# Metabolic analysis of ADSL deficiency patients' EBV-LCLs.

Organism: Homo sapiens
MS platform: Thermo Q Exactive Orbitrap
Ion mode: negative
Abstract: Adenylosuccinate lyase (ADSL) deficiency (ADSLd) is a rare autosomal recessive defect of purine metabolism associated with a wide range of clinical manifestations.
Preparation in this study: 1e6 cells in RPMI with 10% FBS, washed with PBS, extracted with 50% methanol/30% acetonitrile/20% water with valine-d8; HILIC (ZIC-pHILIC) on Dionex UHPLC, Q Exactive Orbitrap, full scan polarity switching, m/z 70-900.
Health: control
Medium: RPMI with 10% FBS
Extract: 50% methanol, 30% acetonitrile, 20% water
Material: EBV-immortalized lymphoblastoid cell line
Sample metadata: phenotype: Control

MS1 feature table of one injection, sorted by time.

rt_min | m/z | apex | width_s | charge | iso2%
5.57 | 156.943 | 6.3e4 | 109 | - | -
5.59 | 144.975 | 4.3e5 | 164 | - | -
5.59 | 78.919 | 3.9e5 | 22 | - | -
5.59 | 152.002 | 2.0e5 | 24 | - | -
5.61 | 129.092 | 6.7e5 | 8 | - | -
5.61 | 94.984 | 6.0e4 | 60 | - | -
5.63 | 125.900 | 1.9e5 | 6 | - | -
5.66 | 80.917 | 5.6e5 | 8 | - | -
5.66 | 220.083 | 9.3e4 | 38 | - | -
5.66 | 244.906 | 6.3e4 | 85 | - | -
5.70 | 116.072 | 5.4e5 | 9 | - | -
5.70 | 105.019 | 3.7e5 | 29 | - | -
5.72 | 243.062 | 4.3e5 | 18 | - | -
5.72 | 73.030 | 4.3e5 | 5 | - | -
5.72 | 334.897 | 1.9e5 | 82 | - | -
5.72 | 146.082 | 1.8e5 | 20 | - | -
5.74 | 115.040 | 4.5e5 | 23 | - | -
5.74 | 222.765 | 4.0e5 | 30 | - | -
5.74 | 231.996 | 2.9e5 | 21 | - | -
5.76 | 78.919 | 7.1e5 | 6 | - | -
5.76 | 134.973 | 7.8e4 | 75 | - | -
5.78 | 80.917 | 8.1e5 | 8 | - | -
5.78 | 95.980 | 4.7e5 | 179 | - | -
5.78 | 254.882 | 4.0e5 | 26 | - | -
5.78 | 80.012 | 3.9e5 | 73 | - | -
5.78 | 252.884 | 3.8e5 | 26 | - | -
5.78 | 76.970 | 3.4e5 | 21 | - | -
5.78 | 224.763 | 2.9e5 | 30 | - | -
5.78 | 220.767 | 1.7e5 | 29 | - | -
5.78 | 125.900 | 1.6e5 | 18 | - | -
5.78 | 226.761 | 7.5e4 | 28 | - | -
5.78 | 132.030 | 6.5e4 | 38 | - | -
5.78 | 247.784 | 6.0e4 | 18 | - | -
5.80 | 169.850 | 8.5e5 | 29 | - | -
5.80 | 130.087 | 8.1e5 | 8 | - | -
5.80 | 103.999 | 5.0e5 | 126 | - | -
5.80 | 142.917 | 4.8e5 | 29 | - | -
5.80 | 171.848 | 2.6e5 | 28 | - | -
5.80 | 250.037 | 1.3e5 | 124 | - | -
5.80 | 332.860 | 1.0e5 | 25 | - | -
5.80 | 249.782 | 9.5e4 | 25 | - | -
5.80 | 160.849 | 7.3e4 | 47 | - | -
5.80 | 158.851 | 7.0e4 | 32 | - | -
5.80 | 204.913 | 6.5e4 | 120 | - | -
5.82 | 129.092 | 7.1e5 | 15 | - | -
5.82 | 140.919 | 5.1e5 | 25 | - | -
5.82 | 188.939 | 2.5e5 | 123 | - | -
5.82 | 330.862 | 1.0e5 | 24 | - | -
5.82 | 83.036 | 7.6e4 | 109 | - | -
5.82 | 116.960 | 6.6e4 | 118 | - | -
5.82 | 258.982 | 5.8e4 | 21 | - | -
5.85 | 138.020 | 9.3e5 | 11 | - | -
5.85 | 300.009 | 1.6e5 | 26 | - | -
5.85 | 266.741 | 8.1e4 | 72 | - | -
5.85 | 150.042 | 6.8e4 | 15 | - | -
5.87 | 302.007 | 1.5e5 | 25 | - | -
5.87 | 191.104 | 1.3e5 | 19 | - | -
5.87 | 268.740 | 9.0e4 | 44 | - | -
5.89 | 258.783 | 1.1e5 | 28 | - | -
5.89 | 271.030 | 6.6e4 | 11 | - | -
5.91 | 187.098 | 2.1e5 | 69 | - | -
5.93 | 129.092 | 7.2e5 | 5 | - | -
5.93 | 130.087 | 7.0e5 | 6 | - | -
5.93 | 167.852 | 5.9e5 | 29 | - | -
5.93 | 200.024 | 4.0e5 | 23 | - | -
5.93 | 273.028 | 6.8e4 | 10 | - | -
5.93 | 124.136 | 6.1e4 | 11 | - | -
5.95 | 80.917 | 6.9e5 | 10 | - | -
5.95 | 149.046 | 4.7e5 | 31 | - | -
5.95 | 123.116 | 3.3e5 | 9 | - | -
5.95 | 96.978 | 3.2e5 | 29 | - | -
5.95 | 110.000 | 1.3e5 | 163 | - | -
5.95 | 381.204 | 7.9e4 | 118 | - | -
5.97 | 128.035 | 4.6e5 | 10 | - | -
5.99 | 85.030 | 4.0e5 | 34 | - | -
5.99 | 156.067 | 1.6e5 | 5 | - | -
5.99 | 164.114 | 1.5e5 | 21 | - | -
5.99 | 263.183 | 7.0e4 | 19 | - | -
6.01 | 76.970 | 3.0e5 | 8 | - | -
6.01 | 137.987 | 1.5e5 | 18 | - | -
6.01 | 118.005 | 7.3e4 | 68 | - | -
6.01 | 444.199 | 6.4e4 | 21 | - | -
6.03 | 130.087 | 6.7e5 | 18 | - | -
6.03 | 102.056 | 6.5e5 | 30 | - | -
6.03 | 146.966 | 3.5e5 | 54 | - | -
6.03 | 271.234 | 1.8e5 | 16 | - | -
6.03 | 260.129 | 8.9e4 | 33 | - | -
6.03 | 290.030 | 8.2e4 | 114 | - | -
6.03 | 124.107 | 8.0e4 | 10 | - | -
6.05 | 270.079 | 8.4e4 | 15 | - | -
6.05 | 336.051 | 7.3e4 | 18 | - | -
6.05 | 220.110 | 6.1e4 | 18 | - | -
6.08 | 123.116 | 5.1e5 | 11 | - | -
6.08 | 125.900 | 3.5e5 | 9 | - | -
6.08 | 124.117 | 1.6e5 | 14 | - | -
6.08 | 442.015 | 6.7e4 | 20 | - | -
6.08 | 203.056 | 6.4e4 | 5 | - | -
6.10 | 298.087 | 2.9e5 | 23 | - | -
6.10 | 216.831 | 1.1e5 | 11 | - | -
6.10 | 208.104 | 1.0e5 | 23 | - | -
6.10 | 125.119 | 9.9e4 | 20 | - | -
6.12 | 125.900 | 4.7e5 | 11 | - | -
6.12 | 76.970 | 3.2e5 | 30 | - | -
6.12 | 127.897 | 2.4e5 | 19 | - | -
6.12 | 212.024 | 7.4e4 | 26 | - | -
6.14 | 96.970 | 9.1e5 | 8 | - | -
6.14 | 220.008 | 2.1e5 | 29 | - | -
6.14 | 219.187 | 1.1e5 | 39 | - | -
6.14 | 215.056 | 8.1e4 | 74 | - | -
6.14 | 226.109 | 7.4e4 | 44 | - | -
6.16 | 225.796 | 1.2e5 | 14 | - | -
6.16 | 239.093 | 5.9e4 | 14 | - | -
6.18 | 223.798 | 1.6e5 | 15 | - | -
6.18 | 124.127 | 1.3e5 | 21 | - | -
6.18 | 124.130 | 6.3e4 | 14 | - | -
6.20 | 125.900 | 4.3e5 | 10 | - | -
6.20 | 221.801 | 1.4e5 | 13 | - | -
6.20 | 182.080 | 6.2e4 | 8 | - | -
6.24 | 261.167 | 8.7e4 | 10 | - | -
6.26 | 216.781 | 6.6e4 | 18 | - | -
6.28 | 151.061 | 2.5e5 | 20 | - | -
6.28 | 180.926 | 1.7e5 | 13 | - | -
6.30 | 92.928 | 1.7e5 | 5 | - | -
6.30 | 182.923 | 7.2e4 | 9 | - | -
6.33 | 172.015 | 1.4e5 | 13 | - | -
6.33 | 224.013 | 1.0e5 | 14 | - | -
6.33 | 246.898 | 7.8e4 | 11 | - | -
6.35 | 115.060 | 4.7e5 | 8 | - | -
6.35 | 94.925 | 2.9e5 | 6 | - | -
6.35 | 198.892 | 1.0e5 | 13 | - | -
6.35 | 200.890 | 7.7e4 | 13 | - | -
6.37 | 102.056 | 5.7e5 | 15 | - | -
6.37 | 197.808 | 1.5e5 | 35 | - | -
6.37 | 132.921 | 7.4e4 | 15 | - | -
6.39 | 308.996 | 2.2e5 | 28 | - | -
6.39 | 192.989 | 8.1e4 | 29 | - | -
6.39 | 176.843 | 6.6e4 | 21 | - | -
6.41 | 195.811 | 1.2e5 | 19 | - | -
6.41 | 199.805 | 7.6e4 | 14 | - | -
6.43 | 136.033 | 7.5e5 | 9 | - | -
6.43 | 125.900 | 1.8e5 | 10 | - | -
6.43 | 247.923 | 1.5e5 | 16 | - | -
6.43 | 172.842 | 1.0e5 | 18 | - | -
6.43 | 347.888 | 5.8e4 | 7 | - | -
6.45 | 249.920 | 1.9e5 | 20 | - | -
6.45 | 135.024 | 1.2e5 | 14 | - | -
6.45 | 251.918 | 1.2e5 | 14 | - | -
6.45 | 114.052 | 1.2e5 | 10 | - | -
6.45 | 174.839 | 1.1e5 | 15 | - | -
6.45 | 267.076 | 6.6e4 | 11 | - | -
6.45 | 217.072 | 6.6e4 | 18 | - | -
6.47 | 103.999 | 6.4e5 | 242 | - | -
6.47 | 74.962 | 3.2e5 | 26 | - | -
6.47 | 132.900 | 2.6e5 | 45 | - | -
6.47 | 153.869 | 1.0e5 | 24 | - | -
6.47 | 155.866 | 7.1e4 | 16 | - | -
6.49 | 135.046 | 2.2e5 | 11 | - | -
6.49 | 96.973 | 1.1e5 | 6 | - | -
6.49 | 281.091 | 8.8e4 | 36 | - | -
6.49 | 191.056 | 8.1e4 | 29 | - | -
6.49 | 242.062 | 7.7e4 | 18 | - | -
6.51 | 130.957 | 6.1e5 | 9 | - | -
6.51 | 76.959 | 1.6e5 | 41 | - | -
6.51 | 220.083 | 7.0e4 | 24 | - | -
6.54 | 173.829 | 5.6e5 | 28 | - | -
6.54 | 140.072 | 2.3e5 | 36 | - | -
6.54 | 240.065 | 2.3e5 | 39 | - | -
6.54 | 137.892 | 2.0e5 | 33 | - | -
6.54 | 190.016 | 9.9e4 | 143 | - | -
6.54 | 119.947 | 8.6e4 | 23 | - | -
6.54 | 418.184 | 8.4e4 | 35 | - | -
6.54 | 138.890 | 6.9e4 | 26 | - | -
6.56 | 192.088 | 5.0e5 | 38 | - | -
6.56 | 96.977 | 2.3e5 | 18 | - | -
6.56 | 184.062 | 1.2e5 | 33 | - | -
6.56 | 210.939 | 8.2e4 | 10 | - | -
6.56 | 191.020 | 8.0e4 | 16 | - | -
6.56 | 189.077 | 8.0e4 | 80 | - | -
6.56 | 386.183 | 7.9e4 | 25 | - | -
6.56 | 211.098 | 6.6e4 | 19 | - | -
6.56 | 231.088 | 6.1e4 | 15 | - | -
6.56 | 141.924 | 5.8e4 | 21 | - | -
6.58 | 135.895 | 4.8e5 | 48 | - | -
6.58 | 76.970 | 2.2e5 | 18 | - | -
6.58 | 192.051 | 1.5e5 | 16 | - | -
6.58 | 261.055 | 8.9e4 | 23 | - | -
6.58 | 219.186 | 8.7e4 | 10 | - | -
6.58 | 254.080 | 7.4e4 | 15 | - | -
6.58 | 257.091 | 7.2e4 | 25 | - | -
6.58 | 228.046 | 7.0e4 | 11 | - | -
6.58 | 279.053 | 6.5e4 | 8 | - | -
6.58 | 190.072 | 6.0e4 | 29 | - | -
6.60 | 253.087 | 2.4e5 | 56 | - | -
6.60 | 114.052 | 1.5e5 | 21 | - | -
6.60 | 114.053 | 1.5e5 | 10 | - | -
6.60 | 329.153 | 1.1e5 | 36 | - | -
6.60 | 238.049 | 9.6e4 | 30 | - | -
6.60 | 115.053 | 9.2e4 | 11 | - | -
6.60 | 120.949 | 7.9e4 | 28 | - | -
6.60 | 334.992 | 7.4e4 | 15 | - | -
